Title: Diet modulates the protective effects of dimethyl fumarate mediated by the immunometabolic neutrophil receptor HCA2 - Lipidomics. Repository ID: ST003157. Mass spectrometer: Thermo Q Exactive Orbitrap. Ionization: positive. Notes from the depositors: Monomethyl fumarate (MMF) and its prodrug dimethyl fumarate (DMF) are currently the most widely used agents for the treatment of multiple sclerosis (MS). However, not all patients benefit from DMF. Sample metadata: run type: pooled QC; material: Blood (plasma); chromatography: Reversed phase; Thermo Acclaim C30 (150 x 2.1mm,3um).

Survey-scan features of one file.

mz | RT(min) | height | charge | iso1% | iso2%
906.7163 | 17.73 | 1.2e6 | 1 | 72 | -
689.5180 | 17.73 | 1.1e6 | 1 | 37 | -
783.5716 | 17.73 | 9.5e5 | - | - | -
1398.1333 | 17.73 | 9.2e5 | 1 | 123 | -
965.8052 | 17.73 | 7.3e5 | 1 | 66 | -
689.4880 | 17.73 | 4.5e5 | - | - | -
1586.3084 | 17.73 | 4.2e5 | 1 | 87 | -
1010.7536 | 17.73 | 3.6e5 | - | - | -
842.6935 | 17.73 | 3.5e5 | - | - | -
1272.1258 | 17.77 | 1.7e6 | 1 | 89 | 36
1339.2048 | 17.77 | 1.6e6 | 1 | 89 | 36
1298.1416 | 17.77 | 1.4e6 | 1 | 101 | 44
465.3928 | 17.77 | 1.1e6 | 1 | 34 | -
788.6517 | 17.77 | 9.2e5 | - | - | -
1365.2192 | 17.77 | 5.9e5 | - | - | -
960.7837 | 17.77 | 5.1e5 | 1 | 71 | -
752.6503 | 17.77 | 4.8e5 | - | - | -
817.6274 | 17.77 | 3.9e5 | - | - | -
912.6729 | 17.77 | 3.5e5 | - | - | -
1408.1780 | 17.81 | 9.5e6 | 1 | 97 | 47
1128.3143 | 17.81 | 7.0e6 | 1 | 108 | 105
638.6435 | 17.81 | 3.2e6 | 1 | 50 | -
660.6255 | 17.81 | 2.0e6 | 1 | 44 | -
631.5625 | 17.81 | 1.6e6 | 1 | 40 | -
608.6326 | 17.81 | 1.4e6 | - | - | -
549.4872 | 17.81 | 1.2e6 | 1 | 51 | -
620.6333 | 17.81 | 6.6e5 | 1 | 56 | -
812.6756 | 17.81 | 6.5e5 | - | - | -
591.5702 | 17.81 | 5.2e5 | 1 | 39 | -
565.5539 | 17.81 | 4.8e5 | - | - | -
630.6145 | 17.81 | 3.5e5 | 1 | 51 | -
626.6073 | 17.81 | 3.3e5 | - | - | -
583.5645 | 17.81 | 2.9e5 | - | - | -
837.6831 | 17.81 | 2.5e5 | - | - | -
1434.1945 | 17.84 | 3.6e6 | 1 | 99 | 47
764.6750 | 17.84 | 2.8e6 | 1 | 48 | 14
605.5472 | 17.84 | 2.3e6 | 1 | 43 | 12
523.4717 | 17.84 | 1.4e6 | 1 | 42 | -
1324.1562 | 17.84 | 1.0e6 | 1 | 101 | 42
804.6824 | 17.84 | 6.0e5 | - | - | -
